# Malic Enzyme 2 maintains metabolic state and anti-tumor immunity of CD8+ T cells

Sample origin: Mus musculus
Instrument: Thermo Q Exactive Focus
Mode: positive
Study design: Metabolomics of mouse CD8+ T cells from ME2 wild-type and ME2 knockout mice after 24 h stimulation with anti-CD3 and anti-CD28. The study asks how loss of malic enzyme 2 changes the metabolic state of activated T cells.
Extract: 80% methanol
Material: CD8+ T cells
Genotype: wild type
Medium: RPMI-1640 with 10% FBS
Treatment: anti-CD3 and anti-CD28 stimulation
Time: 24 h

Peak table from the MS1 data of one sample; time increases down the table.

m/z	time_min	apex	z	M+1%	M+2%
141.091	2.49	1.6e5	-	-	-
99.080	2.49	1.3e5	-	-	-
485.418	2.49	1.3e5	-	-	-
408.308	2.51	2.1e6	1	25	-
991.554	2.51	1.8e6	1	64	29
443.388	2.51	1.6e6	1	33	24
675.676	2.51	1.6e6	1	57	-
444.379	2.51	1.4e6	1	28	-
892.591	2.51	1.2e6	1	63	-
245.174	2.51	1.1e6	1	15	-
254.211	2.51	9.1e5	1	24	-
107.085	2.51	7.0e5	-	-	-
771.645	2.51	6.1e5	1	39	-
386.326	2.51	5.9e5	-	-	-
266.172	2.51	5.8e5	-	-	-
424.282	2.51	5.7e5	-	-	-
192.151	2.51	5.7e5	-	-	-
723.661	2.51	5.5e5	1	61	-
237.185	2.51	4.6e5	-	-	-
272.222	2.51	4.1e5	-	-	-
321.315	2.51	3.7e5	-	-	-
529.253	2.51	3.6e5	-	-	-
125.096	2.51	3.6e5	-	-	-
844.606	2.51	2.8e5	1	70	-
294.206	2.51	2.7e5	-	-	-
97.101	2.51	2.4e5	-	-	-
79.054	2.51	2.3e5	-	-	-
135.117	2.51	2.3e5	-	-	-
83.049	2.51	2.2e5	-	-	-
169.086	2.51	2.2e5	-	-	-
594.161	2.51	2.1e5	-	-	-
461.398	2.51	2.0e5	-	-	-
366.373	2.51	2.0e5	-	-	-
247.133	2.51	1.8e5	-	-	-
183.174	2.51	1.8e5	-	-	-
478.425	2.51	1.8e5	-	-	-
236.201	2.51	1.8e5	-	-	-
532.327	2.51	1.7e5	-	-	-
312.326	2.51	1.5e5	-	-	-
201.164	2.51	1.5e5	-	-	-
72.044	2.51	1.3e5	-	-	-
308.143	2.51	1.2e5	-	-	-
847.293	2.51	1.2e5	-	-	-
163.148	2.52	2.1e6	1	17	-
149.096	2.52	2.0e6	1	13	-
870.608	2.52	2.0e6	1	47	19
181.159	2.52	1.7e6	1	10	-
351.180	2.52	1.6e6	1	19	-
193.159	2.52	1.5e6	1	10	-
211.169	2.52	1.5e6	1	11	-
467.279	2.52	1.4e6	1	31	-
95.085	2.52	1.4e6	1	8	-
319.190	2.52	1.3e6	1	18	-
91.054	2.52	1.3e6	-	-	-
584.394	2.52	1.1e6	1	38	-
175.148	2.52	1.1e6	1	20	-
209.177	2.52	1.1e6	1	16	-
822.624	2.52	7.7e5	1	52	-
227.164	2.52	6.9e5	-	-	-
111.080	2.52	5.5e5	-	-	-
229.180	2.52	5.5e5	-	-	-
170.154	2.52	5.0e5	-	-	-
93.070	2.52	5.0e5	-	-	-
127.075	2.52	4.8e5	-	-	-
431.384	2.52	4.8e5	1	35	-
131.085	2.52	4.7e5	-	-	-
149.132	2.52	4.5e5	-	-	-
199.193	2.52	4.3e5	-	-	-
85.065	2.52	4.0e5	-	-	-
128.107	2.52	3.9e5	-	-	-
180.175	2.52	3.7e5	-	-	-
121.101	2.52	3.7e5	-	-	-
147.117	2.52	3.6e5	-	-	-
83.085	2.52	3.5e5	-	-	-
392.254	2.52	3.4e5	-	-	-
333.169	2.52	3.4e5	-	-	-
118.065	2.52	3.1e5	-	-	-
109.622	2.52	3.0e5	-	-	-
335.185	2.52	2.9e5	-	-	-
266.211	2.52	2.9e5	-	-	-
123.117	2.52	2.8e5	-	-	-
573.389	2.52	2.6e5	-	-	-
516.332	2.52	2.6e5	-	-	-
227.187	2.52	2.6e5	-	-	-
121.323	2.52	2.5e5	-	-	-
187.112	2.52	2.4e5	-	-	-
238.216	2.52	2.4e5	-	-	-
397.269	2.52	2.4e5	-	-	-
97.065	2.52	2.3e5	-	-	-
165.164	2.52	2.2e5	-	-	-
147.080	2.52	2.2e5	-	-	-
334.310	2.52	2.2e5	-	-	-
142.123	2.52	2.1e5	-	-	-
342.337	2.52	2.1e5	-	-	-
109.065	2.52	2.0e5	-	-	-
395.221	2.52	2.0e5	-	-	-
85.028	2.52	2.0e5	-	-	-
165.127	2.52	1.9e5	-	-	-
221.175	2.52	1.7e5	-	-	-
126.091	2.52	1.7e5	-	-	-
305.175	2.52	1.7e5	-	-	-
98.072	2.52	1.7e5	-	-	-
109.734	2.52	1.7e5	-	-	-
611.245	2.52	1.6e5	-	-	-
86.060	2.52	1.6e5	-	-	-
255.174	2.52	1.2e5	-	-	-
304.248	2.52	1.2e5	-	-	-
297.082	2.52	1.2e5	-	-	-
354.336	2.54	1.3e6	1	24	-
153.091	2.54	7.5e5	-	-	-
592.249	2.54	6.8e5	1	27	-
368.316	2.54	6.3e5	1	28	-
414.215	2.54	6.1e5	-	-	-
109.101	2.54	6.0e5	-	-	-
445.212	2.54	5.2e5	-	-	-
105.070	2.54	4.1e5	-	-	-
310.310	2.54	3.1e5	-	-	-
350.305	2.54	2.9e5	-	-	-
378.239	2.54	2.8e5	-	-	-
374.303	2.54	2.6e5	-	-	-
117.070	2.54	2.5e5	-	-	-
249.185	2.54	2.1e5	-	-	-
401.341	2.54	2.0e5	-	-	-
347.316	2.54	2.0e5	-	-	-
125.579	2.54	1.9e5	-	-	-
340.321	2.54	1.9e5	-	-	-
259.190	2.54	1.8e5	-	-	-
227.200	2.54	1.7e5	-	-	-
558.379	2.54	1.7e5	-	-	-
608.223	2.54	1.7e5	-	-	-
449.348	2.54	1.6e5	-	-	-
677.227	2.54	1.6e5	-	-	-
187.096	2.54	1.5e5	-	-	-
212.201	2.54	1.5e5	-	-	-
329.005	2.54	1.5e5	-	-	-
217.158	2.54	1.4e5	-	-	-
410.374	2.54	1.3e5	-	-	-
398.241	2.55	1.9e6	1	16	-
130.159	2.55	1.3e6	-	-	-
434.312	2.55	9.2e5	-	-	-
421.317	2.55	8.7e5	-	-	-
572.358	2.55	6.1e5	1	37	-
768.538	2.55	5.7e5	-	-	-
377.256	2.55	4.2e5	-	-	-
335.294	2.55	4.0e5	-	-	-
394.270	2.55	2.8e5	-	-	-
284.295	2.55	2.7e5	-	-	-
391.341	2.55	2.3e5	-	-	-
123.080	2.55	1.3e5	-	-	-
149.098	2.55	1.2e5	-	-	-
228.232	2.55	1.2e5	-	-	-
356.067	2.55	1.2e5	-	-	-
356.279	2.57	3.5e5	-	-	-
353.196	2.57	3.3e5	-	-	-
442.368	2.57	2.5e5	-	-	-
428.352	2.57	2.3e5	-	-	-
280.249	2.57	2.0e5	-	-	-
370.295	2.57	1.9e5	-	-	-
394.352	2.57	1.5e5	-	-	-
248.059	2.57	1.3e5	-	-	-
217.107	2.57	1.3e5	-	-	-
400.305	2.58	1.1e6	1	20	-
223.063	2.58	9.4e5	-	-	-
163.039	2.58	6.0e5	-	-	-
319.284	2.58	5.4e5	-	-	-
328.321	2.58	4.4e5	-	-	-
256.263	2.58	4.1e5	-	-	-
363.310	2.58	3.8e5	-	-	-
336.311	2.58	3.8e5	-	-	-
319.299	2.58	3.7e5	1	33	-
330.264	2.58	3.3e5	-	-	-
295.201	2.58	3.0e5	-	-	-
452.394	2.58	2.8e5	-	-	-
408.368	2.58	2.6e5	-	-	-
353.266	2.58	2.1e5	-	-	-
396.104	2.58	1.6e5	-	-	-
379.238	2.60	8.1e5	1	31	-
458.347	2.60	5.1e5	1	33	-
380.337	2.60	3.9e5	-	-	-
470.399	2.60	2.7e5	-	-	-
177.113	2.60	2.6e5	-	-	-
383.279	2.60	2.6e5	-	-	-
414.321	2.60	2.5e5	-	-	-
937.449	2.60	2.2e5	-	-	-
523.266	2.60	1.4e5	-	-	-
314.305	2.60	1.4e5	-	-	-
432.280	2.60	1.4e5	-	-	-
300.290	2.62	1.1e6	1	19	-
273.091	2.62	6.4e5	-	-	-
424.363	2.62	5.8e5	-	-	-
466.298	2.62	4.1e5	-	-	-
427.305	2.62	3.9e5	1	45	-
263.128	2.62	2.7e5	-	-	-
800.530	2.62	2.4e5	-	-	-
194.140	2.62	2.4e5	-	-	-
158.154	2.62	2.1e5	-	-	-
277.107	2.62	2.0e5	-	-	-
752.546	2.62	1.6e5	-	-	-
299.061	2.62	1.5e5	-	-	-
516.295	2.62	1.3e5	-	-	-
